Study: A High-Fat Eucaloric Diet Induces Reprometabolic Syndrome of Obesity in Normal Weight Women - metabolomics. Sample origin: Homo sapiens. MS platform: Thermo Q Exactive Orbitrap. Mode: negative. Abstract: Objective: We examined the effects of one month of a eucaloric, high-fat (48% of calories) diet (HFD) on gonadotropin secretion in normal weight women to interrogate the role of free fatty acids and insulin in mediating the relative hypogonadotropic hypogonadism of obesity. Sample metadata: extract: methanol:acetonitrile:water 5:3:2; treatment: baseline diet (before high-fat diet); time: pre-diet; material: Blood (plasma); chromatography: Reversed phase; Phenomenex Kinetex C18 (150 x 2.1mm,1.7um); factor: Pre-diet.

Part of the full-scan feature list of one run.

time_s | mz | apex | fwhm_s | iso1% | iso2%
44 | 174.886 | 3.0e4 | 12 | - | -
44 | 200.858 | 2.6e4 | 10 | - | -
44 | 214.859 | 2.4e4 | 9 | - | -
44 | 138.986 | 2.4e4 | 5 | - | -
44 | 144.974 | 2.1e4 | 6 | - | -
44 | 98.954 | 2.0e4 | 42 | - | -
44 | 117.003 | 1.4e4 | 8 | - | -
44 | 83.032 | 1.3e4 | 33 | - | -
44 | 108.044 | 1.3e4 | 42 | - | -
44 | 104.952 | 1.3e4 | 26 | - | -
44 | 276.932 | 1.3e4 | 2 | - | -
44 | 130.982 | 1.1e4 | 11 | - | -
44 | 89.013 | 1.1e4 | 6 | - | -
44 | 174.933 | 1.1e4 | 41 | - | -
44 | 176.883 | 1.1e4 | 7 | - | -
44 | 178.972 | 9.4e3 | 3 | - | -
44 | 403.960 | 1.6e4 | 6 | - | -
44 | 258.921 | 1.1e4 | 3 | - | -
44 | 401.954 | 1.0e4 | 3 | - | -
44 | 210.921 | 1.0e4 | 18 | - | -
45 | 213.879 | 1.4e4 | 6 | - | -
45 | 195.905 | 2.8e5 | 18 | 7 | -
45 | 216.853 | 2.5e5 | 8 | - | -
45 | 217.854 | 5.5e4 | 7 | - | -
45 | 129.018 | 2.3e4 | 7 | - | -
45 | 222.049 | 2.0e4 | 10 | - | -
45 | 222.976 | 1.7e4 | 14 | - | -
45 | 218.852 | 1.7e4 | 6 | - | -
45 | 176.894 | 1.5e4 | 20 | - | -
45 | 146.960 | 1.4e4 | 21 | - | -
45 | 150.001 | 1.4e4 | 23 | - | -
45 | 177.902 | 1.1e4 | 5 | - | -
45 | 132.922 | 2.4e5 | 15 | - | -
45 | 192.911 | 9.5e4 | 13 | - | -
45 | 294.831 | 8.6e4 | 10 | 27 | 10
45 | 240.871 | 7.2e4 | 44 | - | -
45 | 174.946 | 6.9e4 | 27 | - | -
45 | 196.902 | 5.3e4 | 9 | - | -
45 | 238.870 | 5.2e4 | 45 | - | -
45 | 234.872 | 5.0e4 | 42 | - | -
45 | 158.978 | 3.4e4 | 23 | - | -
45 | 239.871 | 3.0e4 | 44 | - | -
45 | 210.900 | 2.6e4 | 10 | - | -
45 | 196.895 | 2.3e4 | 12 | - | -
45 | 461.965 | 2.2e4 | 10 | - | -
45 | 115.002 | 1.8e4 | 11 | - | -
45 | 168.910 | 1.6e4 | 8 | - | -
45 | 273.891 | 1.3e4 | 4 | - | -
45 | 369.983 | 1.2e4 | 9 | - | -
45 | 130.928 | 1.2e4 | 14 | - | -
45 | 404.968 | 1.1e4 | 3 | - | -
46 | 96.976 | 1.0e5 | 2 | - | -
46 | 133.922 | 2.7e4 | 12 | - | -
46 | 152.970 | 1.4e4 | 7 | - | -
46 | 100.924 | 1.3e4 | 42 | - | -
46 | 165.018 | 1.2e4 | 40 | - | -
46 | 256.866 | 1.1e4 | 15 | - | -
46 | 136.969 | 9.1e3 | 3 | - | -
46 | 113.925 | 1.1e4 | 8 | - | -
48 | 338.795 | 1.5e4 | 16 | - | -
48 | 188.971 | 1.5e4 | 29 | - | -
48 | 242.873 | 3.0e4 | 46 | - | -
48 | 340.796 | 1.7e4 | 13 | - | -
48 | 337.797 | 1.2e4 | 20 | - | -
48 | 276.055 | 1.1e4 | 4 | - | -
48 | 272.861 | 1.0e4 | 13 | - | -
49 | 168.077 | 6.7e4 | 12 | - | -
49 | 237.871 | 5.0e4 | 46 | - | -
49 | 236.870 | 3.7e4 | 41 | - | -
49 | 117.931 | 1.0e4 | 4 | - | -
49 | 270.860 | 1.0e4 | 3 | - | -
49 | 218.997 | 1.0e4 | 5 | - | -
49 | 238.025 | 8.1e3 | 4 | - | -
49 | 131.016 | 8.0e3 | 4 | - | -
49 | 118.926 | 1.8e5 | 13 | - | -
49 | 96.976 | 9.4e4 | 3 | - | -
50 | 208.960 | 2.9e4 | 23 | - | -
50 | 170.079 | 1.6e4 | 10 | - | -
50 | 145.032 | 1.3e4 | 37 | - | -
50 | 162.933 | 1.2e4 | 31 | - | -
50 | 198.965 | 1.0e4 | 6 | - | -
50 | 172.965 | 8.0e3 | 4 | - | -
51 | 100.998 | 1.2e5 | 11 | - | -
51 | 198.074 | 3.5e4 | 14 | - | -
51 | 135.030 | 2.2e4 | 2 | - | -
51 | 80.000 | 1.2e4 | 9 | - | -
51 | 112.986 | 1.2e4 | 3 | - | -
51 | 125.071 | 9.0e3 | 21 | - | -
51 | 174.920 | 9.0e3 | 15 | - | -
51 | 116.078 | 7.2e3 | 4 | - | -
51 | 118.926 | 1.7e5 | 2 | - | -
51 | 96.976 | 8.6e4 | 6 | - | -
51 | 116.924 | 4.2e4 | 9 | - | -
51 | 226.075 | 2.3e4 | 7 | - | -
51 | 196.885 | 2.1e4 | 41 | - | -
51 | 172.993 | 2.1e4 | 19 | - | -
51 | 145.051 | 1.3e4 | 4 | - | -
51 | 289.068 | 8.1e3 | 3 | - | -
51 | 159.066 | 7.6e3 | 5 | - | -
53 | 118.926 | 1.7e5 | 2 | - | -
53 | 256.927 | 9.8e3 | 14 | - | -
54 | 115.002 | 1.3e4 | 4 | - | -
54 | 314.928 | 1.0e4 | 3 | - | -
54 | 184.072 | 8.6e3 | 9 | - | -
55 | 210.931 | 1.3e4 | 37 | - | -
55 | 339.796 | 7.7e3 | 6 | - | -
55 | 212.002 | 1.3e5 | 8 | 8 | -
55 | 117.931 | 8.1e3 | 3 | - | -
58 | 196.905 | 2.0e4 | 29 | - | -
58 | 136.039 | 7.7e3 | 4 | - | -
58 | 97.003 | 4.1e4 | 40 | - | -
58 | 130.956 | 3.9e4 | 22 | - | -
58 | 174.055 | 2.9e4 | 5 | - | -
58 | 208.934 | 2.6e4 | 37 | - | -
58 | 118.013 | 2.0e4 | 40 | - | -
58 | 163.952 | 1.8e4 | 41 | - | -
58 | 115.002 | 1.8e4 | 2 | - | -
58 | 132.953 | 1.4e4 | 25 | - | -
58 | 130.065 | 1.3e4 | 5 | - | -
58 | 150.961 | 9.2e3 | 9 | - | -
58 | 101.932 | 8.8e3 | 4 | - | -
58 | 158.056 | 8.6e3 | 14 | - | -
58 | 145.922 | 7.9e3 | 4 | - | -
58 | 92.006 | 7.9e3 | 4 | - | -
58 | 111.044 | 7.3e3 | 2 | - | -
58 | 161.913 | 1.8e4 | 37 | - | -
58 | 76.957 | 9.3e3 | 9 | - | -
59 | 122.966 | 1.1e4 | 6 | - | -
59 | 142.013 | 1.0e4 | 8 | - | -
59 | 100.022 | 8.8e3 | 11 | - | -
59 | 202.050 | 1.8e4 | 4 | - | -
59 | 159.102 | 9.9e3 | 9 | - | -
59 | 80.000 | 9.4e3 | 3 | - | -
59 | 199.919 | 8.7e3 | 8 | - | -
60 | 153.018 | 2.2e4 | 6 | - | -
60 | 77.968 | 1.2e4 | 40 | - | -
60 | 162.019 | 9.7e3 | 6 | - | -
60 | 293.892 | 9.0e3 | 6 | - | -
60 | 187.062 | 8.7e3 | 7 | - | -
60 | 195.939 | 8.5e3 | 16 | - | -
60 | 198.901 | 8.1e3 | 12 | - | -
60 | 187.072 | 7.5e3 | 4 | - | -
60 | 139.014 | 2.5e4 | 36 | - | -
60 | 159.040 | 2.1e4 | 46 | - | -
60 | 233.924 | 1.3e4 | 37 | - | -
60 | 161.011 | 1.3e4 | 32 | - | -
60 | 138.018 | 1.2e4 | 40 | - | -
60 | 126.038 | 1.1e4 | 34 | - | -
60 | 147.067 | 1.0e4 | 30 | - | -
60 | 169.025 | 1.0e4 | 7 | - | -
60 | 141.091 | 9.9e3 | 13 | - | -
60 | 169.086 | 8.9e3 | 13 | - | -
60 | 137.966 | 7.6e3 | 5 | - | -
61 | 124.003 | 9.3e3 | 6 | - | -
61 | 125.023 | 8.9e3 | 11 | - | -
61 | 201.113 | 7.7e3 | 9 | - | -
61 | 171.077 | 1.0e4 | 14 | - | -
61 | 235.973 | 9.3e3 | 21 | - | -
61 | 190.928 | 8.3e3 | 8 | - | -
62 | 203.001 | 4.3e4 | 14 | - | -
62 | 115.002 | 1.9e4 | 12 | - | -
62 | 189.077 | 1.3e4 | 27 | - | -
62 | 173.046 | 1.0e4 | 20 | - | -
62 | 117.931 | 9.8e3 | 3 | - | -
62 | 109.014 | 9.1e3 | 16 | - | -
62 | 234.898 | 8.6e3 | 5 | - | -
62 | 246.888 | 8.6e3 | 8 | - | -
62 | 168.988 | 8.6e3 | 4 | - | -
62 | 200.067 | 8.0e3 | 5 | - | -
62 | 213.113 | 7.3e3 | 4 | - | -
62 | 114.030 | 2.4e4 | 30 | - | -
62 | 207.942 | 1.8e4 | 43 | - | -
62 | 167.045 | 1.5e4 | 25 | - | -
62 | 144.040 | 1.5e4 | 38 | - | -
62 | 131.035 | 1.5e4 | 9 | - | -
62 | 160.051 | 1.4e4 | 30 | - | -
62 | 210.921 | 8.3e3 | 21 | - | -
63 | 84.019 | 3.1e4 | 28 | - | -
63 | 112.014 | 1.9e4 | 42 | - | -
63 | 81.044 | 1.8e4 | 31 | - | -
63 | 113.071 | 1.7e4 | 16 | - | -
63 | 192.928 | 1.6e4 | 35 | - | -
63 | 137.054 | 1.5e4 | 31 | - | -
63 | 140.034 | 1.4e4 | 44 | - | -
63 | 177.077 | 1.3e4 | 25 | - | -
63 | 157.051 | 1.1e4 | 36 | - | -
63 | 184.072 | 9.9e3 | 7 | - | -
63 | 186.051 | 9.8e3 | 11 | - | -
63 | 197.067 | 9.3e3 | 14 | - | -
63 | 208.940 | 8.2e3 | 6 | - | -
63 | 147.920 | 7.6e3 | 11 | - | -
63 | 137.046 | 2.4e4 | 42 | - | -
63 | 180.041 | 1.8e4 | 34 | - | -
63 | 94.040 | 1.5e4 | 30 | - | -
63 | 205.073 | 1.1e4 | 29 | - | -
63 | 123.008 | 8.9e3 | 16 | - | -
64 | 134.895 | 1.9e4 | 5 | - | -
64 | 167.057 | 1.4e4 | 39 | - | -
64 | 276.879 | 9.0e3 | 10 | - | -
64 | 234.932 | 8.3e3 | 5 | - | -
